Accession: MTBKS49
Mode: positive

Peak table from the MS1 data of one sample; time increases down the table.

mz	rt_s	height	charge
156.994	750	2.6e1	-
103.959	750	2.5e1	-
106.907	750	2.4e1	-
186.980	751	6.7e1	-
108.905	751	2.7e1	-
174.961	751	2.4e1	-
113.014	752	3.7e1	-
154.967	752	4.2e1	-
133.931	752	2.8e1	-
505.170	753	5.3e1	-
261.223	754	3.5e1	-
244.947	754	2.3e1	-
178.989	754	2.3e1	-
140.996	755	7.1e1	-
223.985	755	4.1e1	-
284.906	755	2.8e1	-
100.960	755	3.7e1	-
177.052	756	7.4e1	1
102.128	756	3.4e1	-
244.886	756	3.2e1	-
219.992	757	3.8e1	-
603.099	757	2.4e1	-
605.083	757	2.3e1	-
149.932	758	1.0e2	-
301.142	758	2.9e1	-
279.159	759	7.8e1	-
219.988	759	4.6e1	-
278.046	759	3.5e1	-
150.028	759	2.6e1	-
448.245	759	3.4e1	-
244.952	760	2.6e1	-
732.565	760	2.5e1	-
205.084	760	4.9e1	-
284.908	761	3.1e1	-
135.927	761	2.4e1	-
297.076	761	2.4e1	-
391.284	762	2.9e1	-
603.092	762	2.4e1	-
141.984	763	3.8e1	-
156.991	763	2.3e1	-
